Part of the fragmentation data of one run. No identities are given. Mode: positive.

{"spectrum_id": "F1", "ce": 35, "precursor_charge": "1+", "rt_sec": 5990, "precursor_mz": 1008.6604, "mz": [568.2732, 649.2948, 667.4732, 671.4986, 685.4197, 780.5123, 849.3973, 877.4631, 895.4877, 990.6528], "RelativeIntensity": [9, 10, 20, 22, 100, 12, 16, 25, 20, 63]}

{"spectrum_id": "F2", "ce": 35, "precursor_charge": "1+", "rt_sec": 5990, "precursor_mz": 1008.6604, "mz": [568.2729, 667.3679, 671.5036, 685.4454, 686.4867, 849.4598, 877.5448, 895.5181, 990.5402, 991.5953], "RelativeIntensity": [14, 16, 21, 100, 21, 13, 26, 24, 56, 27]}

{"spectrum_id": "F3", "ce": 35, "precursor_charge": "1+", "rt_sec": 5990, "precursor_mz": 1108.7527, "mz": [370.2834, 441.3615, 483.2239, 596.2823, 667.3983, 695.3656, 739.5049, 792.4631, 923.5874, 1090.6467], "RelativeIntensity": [21, 28, 36, 69, 15, 68, 27, 16, 31, 100]}

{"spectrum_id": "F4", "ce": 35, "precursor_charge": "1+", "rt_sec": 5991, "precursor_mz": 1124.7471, "mz": [496.2780, 914.3815, 1108.6202], "RelativeIntensity": [33, 97, 100]}

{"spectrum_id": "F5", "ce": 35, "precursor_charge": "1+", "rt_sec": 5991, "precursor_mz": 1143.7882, "mz": [496.6963, 532.6259, 627.4670, 724.6161, 797.5024, 884.7783, 1009.8105, 1126.9592], "RelativeIntensity": [72, 86, 23, 95, 56, 100, 83, 80]}

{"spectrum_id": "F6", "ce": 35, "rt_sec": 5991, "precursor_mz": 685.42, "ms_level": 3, "mz": [227.0885, 395.2095, 423.1652, 441.2796, 455.1379, 508.2519, 526.3074, 536.2855, 554.3207, 667.3101], "RelativeIntensity": [18, 29, 34, 100, 23, 22, 16, 32, 86, 41]}

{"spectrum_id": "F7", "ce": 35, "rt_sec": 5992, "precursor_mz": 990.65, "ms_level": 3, "mz": [631.5278, 649.4243, 653.4355, 667.4894, 746.5264, 762.4791, 831.5573, 859.4927, 877.6311, 972.4010], "RelativeIntensity": [41, 25, 26, 100, 51, 29, 42, 65, 63, 38]}

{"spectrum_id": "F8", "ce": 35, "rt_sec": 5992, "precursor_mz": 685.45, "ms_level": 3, "mz": [395.1887, 423.2794, 441.3166, 455.2964, 459.1432, 508.2788, 526.4194, 536.3464, 554.2593, 667.4716], "RelativeIntensity": [21, 21, 100, 27, 29, 26, 30, 27, 69, 19]}

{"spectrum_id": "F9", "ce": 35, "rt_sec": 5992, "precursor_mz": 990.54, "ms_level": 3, "mz": [459.4267, 522.3887, 532.2828, 667.3781, 746.4715, 762.5161, 859.5161, 875.7178, 918.2770, 972.8257], "RelativeIntensity": [48, 67, 50, 100, 40, 62, 62, 44, 37, 47]}

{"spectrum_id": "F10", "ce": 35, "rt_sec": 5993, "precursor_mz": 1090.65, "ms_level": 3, "mz": [335.2637, 441.4271, 465.2935, 483.2617, 568.2833, 578.2641, 649.4393, 677.1515, 721.3774, 1072.5016], "RelativeIntensity": [46, 23, 21, 38, 20, 100, 18, 33, 63, 48]}

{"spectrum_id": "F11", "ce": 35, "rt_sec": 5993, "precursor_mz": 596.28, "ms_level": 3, "mz": [352.2330, 369.9717, 465.4056, 483.2751, 578.2560], "RelativeIntensity": [17, 14, 4, 100, 8]}

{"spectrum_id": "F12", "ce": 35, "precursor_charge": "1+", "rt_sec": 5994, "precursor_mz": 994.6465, "mz": [441.3597, 554.4240, 568.3082, 653.4078, 667.4081, 671.4869, 835.4016, 863.4392, 895.4507, 976.5809], "RelativeIntensity": [10, 9, 9, 12, 14, 100, 13, 12, 19, 54]}

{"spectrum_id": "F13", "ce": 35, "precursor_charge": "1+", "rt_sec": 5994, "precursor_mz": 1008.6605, "mz": [568.2311, 649.3298, 667.3926, 671.4751, 685.4428, 780.5464, 849.4900, 877.4547, 895.5450, 990.6608], "RelativeIntensity": [12, 10, 23, 37, 100, 11, 19, 31, 20, 65]}

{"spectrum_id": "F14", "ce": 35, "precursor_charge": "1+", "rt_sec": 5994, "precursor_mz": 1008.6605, "mz": [667.3436, 671.4137, 672.5339, 685.4406, 686.5410, 877.5131, 878.5903, 896.6597, 990.6073, 991.5520], "RelativeIntensity": [23, 37, 20, 100, 48, 28, 24, 19, 42, 75]}

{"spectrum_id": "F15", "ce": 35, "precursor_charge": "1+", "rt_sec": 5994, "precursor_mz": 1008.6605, "mz": [668.4498, 672.4375, 685.5085, 686.4545, 687.4232, 878.5845, 879.6122, 897.6383, 991.5896, 992.6025], "RelativeIntensity": [23, 36, 42, 100, 46, 33, 24, 19, 55, 74]}

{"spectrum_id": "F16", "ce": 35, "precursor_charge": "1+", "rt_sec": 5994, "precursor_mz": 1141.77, "mz": [401.1981, 760.9321, 858.7068, 1054.2996], "RelativeIntensity": [51, 100, 62, 27]}

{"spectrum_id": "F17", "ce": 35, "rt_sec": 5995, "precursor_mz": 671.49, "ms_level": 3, "mz": [328.1515, 395.1496, 423.2133, 441.2886, 455.1963, 508.1190, 526.4727, 536.2929, 554.3782, 653.4518], "RelativeIntensity": [16, 23, 23, 100, 14, 24, 17, 24, 73, 37]}

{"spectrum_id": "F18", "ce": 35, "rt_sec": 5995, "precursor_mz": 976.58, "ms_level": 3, "mz": [532.2465, 631.4158, 653.4585, 746.2880, 748.3675, 817.3870, 845.5443, 877.7234, 948.6879, 958.4919], "RelativeIntensity": [35, 25, 100, 25, 20, 36, 45, 16, 17, 50]}

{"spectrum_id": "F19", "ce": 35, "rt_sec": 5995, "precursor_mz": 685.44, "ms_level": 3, "mz": [395.1061, 423.1827, 440.7976, 441.3989, 455.2888, 459.4354, 526.3572, 536.2911, 554.3286, 667.5342], "RelativeIntensity": [24, 27, 15, 100, 16, 15, 22, 32, 40, 18]}

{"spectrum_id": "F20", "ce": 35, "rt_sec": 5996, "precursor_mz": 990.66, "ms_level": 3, "mz": [419.5297, 536.4695, 631.3114, 653.6938, 667.4562, 831.4465, 859.1510, 859.7776, 877.5432, 972.5522], "RelativeIntensity": [13, 14, 40, 39, 100, 41, 16, 30, 54, 62]}

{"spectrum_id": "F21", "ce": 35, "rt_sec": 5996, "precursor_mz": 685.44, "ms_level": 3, "mz": [226.9745, 395.1110, 423.1364, 441.2866, 455.1872, 508.2770, 536.2747, 554.3401, 572.3610, 667.4079], "RelativeIntensity": [14, 17, 34, 100, 17, 15, 18, 36, 14, 22]}

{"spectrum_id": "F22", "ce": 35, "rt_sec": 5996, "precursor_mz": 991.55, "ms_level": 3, "mz": [631.3972, 653.4640, 667.5236, 746.3970, 831.5079, 859.3378, 860.5122, 877.3363, 972.5848, 973.6575], "RelativeIntensity": [53, 34, 100, 26, 35, 39, 30, 52, 69, 38]}

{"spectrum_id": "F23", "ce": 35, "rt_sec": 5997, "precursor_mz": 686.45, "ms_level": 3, "mz": [423.1383, 424.2435, 441.3555, 442.3439, 455.4482, 509.1665, 527.0604, 537.3099, 555.5182, 668.5992], "RelativeIntensity": [27, 34, 89, 83, 26, 29, 34, 34, 100, 50]}

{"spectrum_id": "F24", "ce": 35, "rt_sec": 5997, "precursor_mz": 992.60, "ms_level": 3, "mz": [442.4629, 572.8174, 632.1371, 651.4538, 764.5827, 766.7341, 860.9192, 892.7101, 905.7629, 974.3969], "RelativeIntensity": [56, 59, 100, 84, 44, 44, 58, 65, 73, 88]}

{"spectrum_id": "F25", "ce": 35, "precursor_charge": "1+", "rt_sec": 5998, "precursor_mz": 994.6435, "mz": [441.3008, 554.4382, 568.2884, 653.4869, 667.3965, 671.5129, 835.5626, 863.6188, 895.4712, 976.5300], "RelativeIntensity": [9, 9, 9, 12, 13, 100, 9, 10, 17, 48]}

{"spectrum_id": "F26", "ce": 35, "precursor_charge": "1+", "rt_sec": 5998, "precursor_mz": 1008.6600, "mz": [554.4111, 568.3423, 667.3959, 671.4395, 685.4520, 780.4934, 849.4363, 877.4398, 895.5232, 990.5405], "RelativeIntensity": [9, 14, 21, 26, 100, 9, 20, 26, 25, 67]}

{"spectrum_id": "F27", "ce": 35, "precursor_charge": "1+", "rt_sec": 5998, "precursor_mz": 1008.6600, "mz": [568.3073, 671.4519, 685.4387, 686.4814, 849.5001, 877.4531, 878.5472, 895.6084, 990.5555, 991.6938], "RelativeIntensity": [16, 25, 100, 44, 15, 24, 18, 16, 48, 57]}

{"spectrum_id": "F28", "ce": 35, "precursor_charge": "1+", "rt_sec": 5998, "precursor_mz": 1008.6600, "mz": [672.5048, 685.5311, 686.4851, 687.4691, 878.4924, 879.4904, 896.6266, 897.5790, 991.5336, 992.6134], "RelativeIntensity": [36, 67, 100, 53, 41, 37, 30, 29, 55, 82]}

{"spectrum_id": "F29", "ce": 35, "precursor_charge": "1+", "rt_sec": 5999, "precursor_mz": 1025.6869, "mz": [406.4346, 700.4608, 701.6837, 734.3424, 794.2306, 797.4036, 868.6322, 911.5292, 1006.4053, 1007.7754], "RelativeIntensity": [46, 74, 42, 48, 28, 31, 41, 72, 100, 88]}

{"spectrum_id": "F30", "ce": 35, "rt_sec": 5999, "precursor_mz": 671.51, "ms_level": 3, "mz": [328.2164, 395.1954, 423.1541, 441.2617, 445.2518, 455.2061, 508.1710, 536.2779, 554.4090, 653.4838], "RelativeIntensity": [14, 20, 21, 100, 11, 17, 15, 22, 52, 29]}

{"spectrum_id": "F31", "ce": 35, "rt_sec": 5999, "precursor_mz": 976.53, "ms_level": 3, "mz": [550.3586, 631.3300, 649.3520, 653.3802, 746.6546, 748.5610, 817.5106, 845.5823, 877.5228, 958.5315], "RelativeIntensity": [23, 38, 23, 100, 27, 34, 35, 24, 22, 68]}

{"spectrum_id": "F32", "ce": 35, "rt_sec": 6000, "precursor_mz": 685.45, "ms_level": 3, "mz": [328.1046, 423.1643, 441.2709, 455.2585, 459.1808, 508.2083, 526.3979, 536.3016, 554.3244, 667.5901], "RelativeIntensity": [14, 27, 100, 21, 14, 20, 15, 20, 46, 24]}

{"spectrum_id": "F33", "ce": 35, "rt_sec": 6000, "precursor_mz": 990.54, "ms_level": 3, "mz": [631.2773, 667.4828, 746.3759, 762.4675, 831.3936, 859.5542, 877.6594, 903.6768, 962.7694, 972.7217], "RelativeIntensity": [71, 100, 24, 18, 34, 29, 52, 40, 24, 86]}

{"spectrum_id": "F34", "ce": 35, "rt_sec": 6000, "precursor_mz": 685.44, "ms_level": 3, "mz": [395.1915, 422.8670, 441.3956, 455.2179, 508.2573, 526.4703, 536.3412, 554.4036, 572.3983, 667.3720], "RelativeIntensity": [19, 14, 100, 24, 21, 18, 21, 36, 20, 36]}

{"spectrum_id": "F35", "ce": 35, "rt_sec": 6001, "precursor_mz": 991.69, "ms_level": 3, "mz": [632.5096, 667.5483, 668.5916, 747.7050, 832.4036, 860.6671, 878.2264, 892.4774, 963.6893, 973.5763], "RelativeIntensity": [59, 47, 100, 34, 48, 41, 79, 32, 49, 66]}

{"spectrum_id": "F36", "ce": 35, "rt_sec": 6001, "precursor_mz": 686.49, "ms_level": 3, "mz": [227.1337, 395.2081, 396.3840, 441.1497, 442.3183, 455.7834, 459.6060, 508.0425, 555.4356, 668.2460], "RelativeIntensity": [33, 57, 31, 100, 56, 42, 28, 33, 39, 78]}

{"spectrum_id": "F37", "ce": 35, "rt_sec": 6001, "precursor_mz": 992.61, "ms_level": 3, "mz": [649.4134, 667.3926, 668.8412, 669.5898, 702.4300, 832.5249, 860.6721, 878.6799, 879.4335, 974.5997], "RelativeIntensity": [51, 46, 83, 57, 64, 57, 50, 80, 87, 100]}

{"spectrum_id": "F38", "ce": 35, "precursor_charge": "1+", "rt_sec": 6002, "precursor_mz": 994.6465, "mz": [441.2992, 554.3719, 568.3185, 653.4984, 667.3493, 671.4928, 835.5153, 863.5604, 895.5072, 976.5505], "RelativeIntensity": [8, 10, 12, 13, 14, 100, 11, 12, 18, 59]}

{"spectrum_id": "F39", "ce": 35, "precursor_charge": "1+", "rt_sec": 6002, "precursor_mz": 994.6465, "mz": [441.2830, 568.2797, 653.4803, 667.3824, 671.4449, 672.4794, 835.4624, 863.4775, 895.4663, 976.5432], "RelativeIntensity": [8, 8, 13, 13, 100, 10, 9, 13, 17, 57]}

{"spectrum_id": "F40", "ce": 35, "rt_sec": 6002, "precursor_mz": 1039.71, "mz": [580.3842, 585.4305, 649.6010, 687.7946, 697.8315, 698.4446, 811.9182, 924.5112, 1003.9164, 1021.6335], "RelativeIntensity": [34, 34, 26, 27, 29, 33, 27, 40, 27, 100]}

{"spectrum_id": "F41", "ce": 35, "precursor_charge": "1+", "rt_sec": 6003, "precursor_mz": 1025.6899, "mz": [406.3824, 569.8035, 625.6735, 701.3068, 703.7026, 745.8327, 796.5106, 824.7170, 911.5635, 1007.5022], "RelativeIntensity": [27, 19, 18, 29, 29, 21, 25, 19, 40, 100]}

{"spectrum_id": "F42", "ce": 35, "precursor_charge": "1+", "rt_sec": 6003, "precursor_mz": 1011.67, "mz": [668.3409, 669.3378, 685.6359, 686.4468, 687.4650, 688.4319, 879.4467, 880.6223, 898.5197, 993.5988], "RelativeIntensity": [12, 11, 15, 37, 50, 50, 15, 33, 18, 100]}

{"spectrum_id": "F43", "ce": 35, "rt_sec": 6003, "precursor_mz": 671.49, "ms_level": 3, "mz": [395.2696, 423.1672, 441.1920, 445.3127, 455.0301, 508.0873, 526.3008, 536.3486, 554.3613, 653.4606], "RelativeIntensity": [19, 28, 100, 17, 12, 15, 15, 20, 52, 20]}

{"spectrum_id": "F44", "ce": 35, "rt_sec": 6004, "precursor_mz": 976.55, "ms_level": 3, "mz": [550.0384, 631.2346, 653.5687, 746.5667, 748.5142, 817.4948, 845.3677, 863.6572, 877.4083, 958.7012], "RelativeIntensity": [20, 34, 100, 35, 35, 40, 28, 26, 34, 57]}

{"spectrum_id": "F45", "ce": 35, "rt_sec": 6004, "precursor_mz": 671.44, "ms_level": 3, "mz": [227.0458, 328.2074, 395.3022, 423.1564, 441.2368, 455.2953, 508.1926, 536.2349, 554.3956, 653.4814], "RelativeIntensity": [15, 12, 18, 34, 100, 19, 22, 15, 60, 35]}

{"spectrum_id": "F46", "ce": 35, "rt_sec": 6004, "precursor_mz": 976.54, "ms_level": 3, "mz": [532.2211, 631.3304, 653.5180, 746.4530, 748.4401, 817.3792, 845.3876, 877.3604, 948.5847, 958.5939], "RelativeIntensity": [24, 27, 100, 19, 17, 35, 23, 27, 17, 66]}

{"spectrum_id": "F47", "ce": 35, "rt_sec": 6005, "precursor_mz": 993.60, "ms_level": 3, "mz": [550.4997, 649.4534, 652.2508, 750.5494, 765.1655, 806.3229, 850.5085, 863.7046, 880.1024, 975.6281], "RelativeIntensity": [68, 54, 42, 51, 96, 47, 51, 49, 68, 100]}

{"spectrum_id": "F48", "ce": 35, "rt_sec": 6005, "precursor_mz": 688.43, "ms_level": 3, "mz": [396.1505, 440.2679, 442.4144, 443.3287, 444.3127, 529.1245, 555.4304, 556.4351, 651.4033, 670.4387], "RelativeIntensity": [36, 54, 88, 66, 39, 48, 37, 100, 48, 80]}

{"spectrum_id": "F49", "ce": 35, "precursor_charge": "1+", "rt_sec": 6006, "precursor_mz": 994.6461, "mz": [441.3315, 554.2574, 653.3932, 667.4054, 671.3993, 672.5143, 835.4033, 863.4490, 895.4614, 976.5552], "RelativeIntensity": [10, 12, 14, 10, 100, 10, 10, 12, 19, 55]}

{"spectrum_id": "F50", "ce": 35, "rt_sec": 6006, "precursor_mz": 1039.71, "mz": [451.3463, 472.3264, 697.1893, 794.1499, 831.2618, 907.8579, 968.7632, 985.7554, 994.6686, 1021.5028], "RelativeIntensity": [32, 100, 48, 55, 58, 26, 71, 33, 42, 77]}

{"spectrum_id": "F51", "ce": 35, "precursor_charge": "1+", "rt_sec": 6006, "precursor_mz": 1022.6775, "mz": [455.2234, 550.1447, 568.4597, 681.3650, 699.4979, 794.4805, 863.5073, 891.4949, 909.6041, 1004.6089], "RelativeIntensity": [24, 10, 22, 24, 100, 20, 18, 30, 32, 64]}

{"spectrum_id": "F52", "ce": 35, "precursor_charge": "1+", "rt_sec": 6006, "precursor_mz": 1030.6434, "mz": [463.2968, 594.5117, 693.5996, 707.5623, 714.5432, 786.5311, 917.6741, 958.8390, 1002.6577, 1012.8477], "RelativeIntensity": [27, 18, 11, 71, 19, 100, 48, 25, 12, 11]}

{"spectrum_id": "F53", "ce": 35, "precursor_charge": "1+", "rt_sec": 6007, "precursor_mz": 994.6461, "mz": [654.4764, 668.3457, 671.4557, 672.4662, 673.5255, 836.4741, 864.5038, 896.4922, 977.5327, 978.5906], "RelativeIntensity": [13, 16, 50, 100, 16, 21, 21, 23, 76, 19]}

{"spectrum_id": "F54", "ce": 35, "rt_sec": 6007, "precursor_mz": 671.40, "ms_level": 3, "mz": [395.2144, 423.1190, 441.2542, 445.2723, 455.3337, 508.0272, 526.4275, 536.3713, 554.3548, 653.5557], "RelativeIntensity": [17, 21, 100, 15, 21, 16, 18, 27, 51, 44]}

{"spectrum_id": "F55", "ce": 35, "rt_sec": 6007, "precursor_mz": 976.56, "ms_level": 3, "mz": [418.9095, 631.2386, 649.3233, 653.4302, 667.6399, 728.7700, 748.4780, 817.0975, 877.4019, 958.6566], "RelativeIntensity": [40, 100, 90, 54, 33, 43, 73, 56, 58, 66]}

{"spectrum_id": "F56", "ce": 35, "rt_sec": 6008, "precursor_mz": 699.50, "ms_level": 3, "mz": [342.2844, 409.1910, 437.2357, 455.3198, 473.3204, 540.4501, 550.2964, 568.4143, 586.3940, 681.4357], "RelativeIntensity": [19, 35, 41, 100, 26, 29, 24, 49, 14, 19]}

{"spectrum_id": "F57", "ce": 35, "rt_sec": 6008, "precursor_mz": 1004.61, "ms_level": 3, "mz": [532.1782, 568.1664, 681.4711, 760.6113, 776.5643, 845.4948, 873.4268, 891.4359, 940.5917, 986.7018], "RelativeIntensity": [16, 13, 100, 22, 18, 30, 40, 22, 13, 25]}

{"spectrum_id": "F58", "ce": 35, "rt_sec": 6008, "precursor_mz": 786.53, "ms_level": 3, "mz": [377.4209, 391.3862, 449.4054, 463.2744, 625.5035, 688.7230, 698.5717, 714.6021, 742.5918, 768.6129], "RelativeIntensity": [9, 23, 18, 62, 8, 16, 9, 100, 4, 9]}

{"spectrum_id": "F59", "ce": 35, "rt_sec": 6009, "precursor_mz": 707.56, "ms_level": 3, "mz": [320.3563, 391.4379, 463.3717, 481.3243, 548.5626, 576.0417, 594.4498], "RelativeIntensity": [4, 15, 96, 11, 4, 7, 100]}

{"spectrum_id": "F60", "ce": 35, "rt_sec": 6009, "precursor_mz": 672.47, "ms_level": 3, "mz": [395.5500, 396.4404, 424.3635, 441.3529, 442.3118, 456.3132, 536.3096, 555.4090, 636.3304, 654.3554], "RelativeIntensity": [16, 15, 20, 63, 100, 24, 19, 51, 22, 23]}

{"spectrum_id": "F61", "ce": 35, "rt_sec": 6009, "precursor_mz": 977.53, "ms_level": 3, "mz": [420.0549, 625.4373, 631.4258, 632.2672, 653.3224, 654.6866, 765.4665, 845.5034, 846.4971, 959.5469], "RelativeIntensity": [36, 44, 28, 40, 55, 70, 43, 29, 37, 100]}

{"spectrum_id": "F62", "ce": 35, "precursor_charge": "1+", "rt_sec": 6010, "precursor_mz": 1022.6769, "mz": [455.2501, 550.1948, 568.3252, 663.3494, 681.4313, 699.5258, 794.4684, 891.5469, 909.6508, 1004.5859], "RelativeIntensity": [16, 10, 18, 9, 24, 100, 11, 24, 14, 55]}

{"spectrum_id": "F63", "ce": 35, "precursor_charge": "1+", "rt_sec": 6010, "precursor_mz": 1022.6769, "mz": [455.1998, 568.3828, 681.4333, 682.4711, 699.4795, 700.6025, 891.4958, 892.5963, 1004.5712, 1005.6191], "RelativeIntensity": [19, 29, 23, 18, 100, 50, 18, 20, 26, 42]}

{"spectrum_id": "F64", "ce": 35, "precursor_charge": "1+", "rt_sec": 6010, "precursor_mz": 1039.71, "mz": [360.2089, 598.4816, 688.0955, 768.7595, 794.6844, 879.5349, 890.6777, 913.6793, 993.4448, 1021.0713], "RelativeIntensity": [60, 30, 41, 34, 36, 30, 49, 41, 30, 100]}

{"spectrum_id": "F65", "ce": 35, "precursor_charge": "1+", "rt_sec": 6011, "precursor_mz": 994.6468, "mz": [441.3082, 643.3635, 667.4056, 671.4368, 672.4554, 835.4268, 863.4708, 895.5262, 976.5480, 977.6802], "RelativeIntensity": [11, 36, 14, 100, 17, 13, 23, 17, 63, 25]}

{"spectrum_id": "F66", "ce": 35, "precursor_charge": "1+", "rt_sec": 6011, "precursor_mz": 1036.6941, "mz": [596.3595, 685.4668, 695.4910, 808.4967, 877.5533, 887.3271, 905.5356, 921.6475, 923.5696, 1018.5771], "RelativeIntensity": [21, 100, 16, 22, 24, 13, 38, 12, 21, 79]}

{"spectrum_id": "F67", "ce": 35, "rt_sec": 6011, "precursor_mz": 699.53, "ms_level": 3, "mz": [409.2797, 437.1376, 455.2487, 473.3370, 522.0838, 540.5086, 550.3521, 568.2755, 663.3116, 681.4561], "RelativeIntensity": [20, 30, 100, 18, 21, 15, 20, 40, 13, 19]}

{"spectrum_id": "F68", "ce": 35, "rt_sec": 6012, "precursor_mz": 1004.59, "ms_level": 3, "mz": [532.4229, 550.3003, 645.2928, 663.4692, 681.4283, 845.7013, 873.2280, 873.8380, 891.5190, 986.8943], "RelativeIntensity": [45, 28, 40, 42, 100, 34, 46, 49, 38, 46]}

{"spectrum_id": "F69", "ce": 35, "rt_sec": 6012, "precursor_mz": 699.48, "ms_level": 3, "mz": [342.1325, 409.2618, 437.1781, 455.3445, 473.2850, 522.1827, 540.3626, 550.4999, 568.3379, 681.4675], "RelativeIntensity": [16, 28, 30, 100, 12, 16, 16, 12, 56, 20]}

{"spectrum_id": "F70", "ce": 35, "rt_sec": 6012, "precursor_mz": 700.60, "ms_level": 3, "mz": [438.3105, 455.1197, 456.4510, 522.6172, 524.5240, 541.4847, 551.3578, 568.5818, 569.3729, 682.5666], "RelativeIntensity": [32, 42, 100, 23, 21, 24, 21, 21, 63, 21]}

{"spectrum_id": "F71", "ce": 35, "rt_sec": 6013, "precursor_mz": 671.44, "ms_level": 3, "mz": [227.0861, 395.3288, 427.2594, 441.3091, 455.2588, 508.2944, 526.3583, 536.3632, 554.3882, 653.3447], "RelativeIntensity": [25, 24, 31, 100, 27, 37, 23, 36, 82, 27]}

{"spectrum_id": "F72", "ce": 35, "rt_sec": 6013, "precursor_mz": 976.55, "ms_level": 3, "mz": [390.0868, 532.1222, 550.1064, 631.6805, 653.0291, 659.3885, 845.7598, 859.7703, 891.6201, 958.7560], "RelativeIntensity": [41, 29, 59, 25, 60, 29, 56, 34, 41, 100]}

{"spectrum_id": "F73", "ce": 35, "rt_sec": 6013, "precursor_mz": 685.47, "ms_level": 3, "mz": [328.1870, 395.0172, 395.6371, 423.2693, 441.2931, 455.2162, 526.4626, 536.2751, 554.4314, 667.3163], "RelativeIntensity": [12, 9, 16, 58, 46, 32, 16, 29, 100, 15]}

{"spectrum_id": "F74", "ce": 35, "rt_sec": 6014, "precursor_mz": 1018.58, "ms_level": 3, "mz": [296.1632, 447.4197, 659.5937, 667.4819, 774.0779, 790.5160, 792.4248, 859.7395, 905.5883, 1000.5980], "RelativeIntensity": [44, 44, 27, 76, 29, 68, 30, 25, 100, 66]}

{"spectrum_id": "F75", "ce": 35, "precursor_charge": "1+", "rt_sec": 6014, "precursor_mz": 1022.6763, "mz": [455.2877, 568.2595, 681.4788, 699.4954, 778.4885, 794.4927, 863.3971, 891.4800, 909.5474, 1004.6152], "RelativeIntensity": [15, 16, 32, 100, 12, 10, 11, 20, 23, 56]}

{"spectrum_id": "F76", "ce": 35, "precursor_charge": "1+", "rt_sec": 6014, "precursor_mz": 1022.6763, "mz": [455.2315, 568.3068, 681.3642, 699.4657, 700.4669, 863.3669, 891.4749, 909.5643, 1004.6047, 1005.6228], "RelativeIntensity": [19, 26, 23, 100, 37, 13, 28, 18, 33, 30]}

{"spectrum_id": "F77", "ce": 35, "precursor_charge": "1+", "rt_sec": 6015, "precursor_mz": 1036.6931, "mz": [441.4446, 554.2784, 596.3530, 685.4365, 695.3287, 709.3776, 808.4742, 877.5751, 905.5559, 1018.5906], "RelativeIntensity": [13, 12, 28, 100, 11, 13, 15, 17, 29, 86]}

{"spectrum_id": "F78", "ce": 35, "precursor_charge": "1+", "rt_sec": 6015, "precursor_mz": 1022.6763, "mz": [569.3356, 682.4266, 699.5724, 700.4647, 701.5597, 893.5106, 910.6072, 911.5331, 1005.5957, 1006.6785], "RelativeIntensity": [29, 30, 52, 100, 65, 36, 26, 27, 32, 81]}

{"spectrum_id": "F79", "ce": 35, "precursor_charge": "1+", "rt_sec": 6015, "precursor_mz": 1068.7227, "mz": [465.0114, 570.1042, 717.4609, 726.5464, 752.4219, 797.6532, 848.5972, 955.4518, 1009.6182, 1050.8008], "RelativeIntensity": [29, 30, 19, 14, 17, 22, 18, 22, 32, 100]}

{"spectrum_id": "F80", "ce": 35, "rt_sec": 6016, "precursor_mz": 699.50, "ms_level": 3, "mz": [342.0594, 409.1836, 437.1694, 455.2491, 473.3638, 522.1476, 540.3610, 550.2992, 568.3359, 681.4562], "RelativeIntensity": [22, 30, 18, 100, 14, 17, 19, 20, 46, 20]}

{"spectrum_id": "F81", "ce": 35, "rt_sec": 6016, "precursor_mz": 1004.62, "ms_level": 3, "mz": [568.4720, 645.2972, 663.2501, 681.5168, 760.3984, 776.5826, 845.4886, 873.4623, 891.4937, 986.5616], "RelativeIntensity": [20, 25, 21, 100, 42, 20, 22, 39, 17, 23]}

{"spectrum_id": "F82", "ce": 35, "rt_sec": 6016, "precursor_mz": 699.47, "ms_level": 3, "mz": [342.1319, 409.2830, 437.2475, 455.3338, 473.3940, 522.2061, 540.3052, 550.3179, 568.2677, 681.4617], "RelativeIntensity": [26, 15, 37, 100, 16, 25, 10, 36, 52, 21]}

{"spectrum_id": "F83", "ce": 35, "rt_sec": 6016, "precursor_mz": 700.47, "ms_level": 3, "mz": [342.1061, 409.3069, 437.1231, 455.2303, 456.2207, 540.5710, 568.2908, 569.3661, 681.4528, 682.5565], "RelativeIntensity": [11, 18, 23, 100, 17, 11, 42, 15, 13, 11]}

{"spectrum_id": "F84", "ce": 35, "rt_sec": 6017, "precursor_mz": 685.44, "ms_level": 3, "mz": [395.1937, 423.0958, 441.2706, 455.1490, 508.4375, 509.2495, 526.4929, 536.3138, 554.4124, 667.4765], "RelativeIntensity": [15, 47, 45, 32, 33, 16, 20, 29, 100, 34]}

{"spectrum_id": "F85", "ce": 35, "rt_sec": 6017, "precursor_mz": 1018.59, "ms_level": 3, "mz": [465.2507, 560.3711, 667.6625, 677.6103, 745.4650, 790.4568, 859.5085, 887.5099, 905.6274, 1000.7313], "RelativeIntensity": [32, 43, 42, 31, 25, 47, 48, 87, 100, 43]}

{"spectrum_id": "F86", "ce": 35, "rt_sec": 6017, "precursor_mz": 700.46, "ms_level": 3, "mz": [342.1545, 437.1981, 438.1835, 455.2237, 456.3294, 473.4117, 551.4998, 568.4179, 569.2689, 682.3857], "RelativeIntensity": [23, 17, 27, 77, 100, 17, 20, 16, 77, 33]}

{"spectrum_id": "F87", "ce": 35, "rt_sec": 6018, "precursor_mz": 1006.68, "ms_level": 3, "mz": [524.4369, 682.6870, 683.5907, 762.6105, 778.5762, 847.5287, 875.3594, 893.6469, 978.8486, 988.8280], "RelativeIntensity": [25, 42, 56, 43, 36, 48, 28, 22, 32, 100]}

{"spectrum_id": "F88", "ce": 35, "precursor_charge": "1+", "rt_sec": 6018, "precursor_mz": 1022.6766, "mz": [455.2209, 568.3350, 681.4613, 699.4824, 700.5524, 863.4497, 891.5289, 909.5419, 1004.6096, 1005.6074], "RelativeIntensity": [17, 21, 18, 100, 14, 11, 20, 16, 43, 16]}

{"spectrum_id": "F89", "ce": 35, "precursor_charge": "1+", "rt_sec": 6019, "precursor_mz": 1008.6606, "mz": [441.3807, 568.3770, 667.3992, 671.5170, 685.5013, 780.4728, 849.4133, 877.5232, 895.4978, 990.5369], "RelativeIntensity": [12, 15, 24, 25, 100, 12, 14, 19, 21, 63]}

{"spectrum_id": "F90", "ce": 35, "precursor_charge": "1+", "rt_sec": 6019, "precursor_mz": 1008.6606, "mz": [568.2709, 667.4277, 671.4557, 685.4347, 686.4287, 877.4032, 878.5304, 895.5983, 990.5797, 991.6663], "RelativeIntensity": [18, 25, 21, 100, 43, 22, 15, 17, 49, 47]}

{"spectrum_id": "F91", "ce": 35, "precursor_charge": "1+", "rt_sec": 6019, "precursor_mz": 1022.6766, "mz": [569.3546, 682.5162, 699.4633, 700.4730, 701.5751, 864.4546, 892.5187, 893.5422, 1005.7058, 1006.7128], "RelativeIntensity": [23, 20, 35, 100, 54, 18, 27, 25, 54, 57]}

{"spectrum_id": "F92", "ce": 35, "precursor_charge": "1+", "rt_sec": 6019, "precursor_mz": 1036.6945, "mz": [596.3353, 685.3961, 808.5450, 877.6448, 887.4303, 905.5619, 923.5574, 1000.6555, 1018.1235, 1018.7878], "RelativeIntensity": [17, 100, 18, 16, 10, 22, 17, 9, 20, 60]}

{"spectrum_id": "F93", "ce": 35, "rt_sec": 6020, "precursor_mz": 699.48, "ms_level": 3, "mz": [227.1879, 342.0812, 409.2089, 436.9713, 455.2476, 473.3519, 521.9388, 550.2558, 568.2582, 681.4604], "RelativeIntensity": [11, 17, 11, 13, 100, 8, 8, 18, 34, 26]}

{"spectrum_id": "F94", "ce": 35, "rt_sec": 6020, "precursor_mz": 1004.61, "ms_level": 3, "mz": [419.4554, 532.3677, 645.4661, 663.4061, 681.6544, 776.7099, 845.6304, 873.3646, 891.4469, 986.5056], "RelativeIntensity": [32, 25, 30, 28, 100, 23, 39, 60, 48, 64]}

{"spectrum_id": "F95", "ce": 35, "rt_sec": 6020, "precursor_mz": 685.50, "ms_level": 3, "mz": [342.0379, 395.1299, 423.2939, 441.3820, 455.3359, 536.2485, 554.3065, 568.5142, 572.5169, 667.4442], "RelativeIntensity": [18, 20, 22, 100, 27, 16, 66, 18, 19, 20]}

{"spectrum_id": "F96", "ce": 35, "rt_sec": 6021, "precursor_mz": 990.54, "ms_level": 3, "mz": [550.2568, 631.4181, 667.4933, 761.9358, 762.6399, 831.3125, 859.3669, 877.5642, 962.7803, 972.6503], "RelativeIntensity": [30, 63, 100, 25, 41, 57, 34, 32, 32, 73]}

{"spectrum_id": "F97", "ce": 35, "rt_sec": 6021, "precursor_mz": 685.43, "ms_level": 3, "mz": [395.2611, 422.9895, 441.2488, 455.3492, 509.3116, 526.3550, 536.2662, 554.5244, 572.5319, 667.4646], "RelativeIntensity": [25, 24, 100, 17, 11, 18, 16, 52, 12, 32]}

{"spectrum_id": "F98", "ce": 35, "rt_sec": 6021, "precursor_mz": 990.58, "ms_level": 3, "mz": [532.1747, 649.7719, 667.5112, 746.2897, 762.5917, 779.7278, 786.5956, 859.6017, 877.4548, 973.0823], "RelativeIntensity": [37, 39, 100, 52, 29, 16, 20, 67, 30, 19]}

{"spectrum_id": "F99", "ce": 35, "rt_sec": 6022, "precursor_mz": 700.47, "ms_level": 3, "mz": [341.8707, 410.2376, 438.1301, 455.3383, 456.4023, 523.2418, 568.3215, 569.3607, 587.4406, 682.4235], "RelativeIntensity": [14, 20, 20, 100, 51, 23, 22, 52, 18, 26]}

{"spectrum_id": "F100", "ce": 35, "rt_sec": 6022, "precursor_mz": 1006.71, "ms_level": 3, "mz": [410.4495, 533.8169, 570.6760, 762.5956, 796.3824, 846.4211, 874.3423, 875.5992, 893.5710, 988.8134], "RelativeIntensity": [51, 55, 57, 75, 61, 43, 43, 49, 100, 93]}

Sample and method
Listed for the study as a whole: food metagenome, blank sample
Acquired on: LTQ-FT (Thermo Fisher Scientific)
Run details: organism: food metagenome; food: Natto
Title: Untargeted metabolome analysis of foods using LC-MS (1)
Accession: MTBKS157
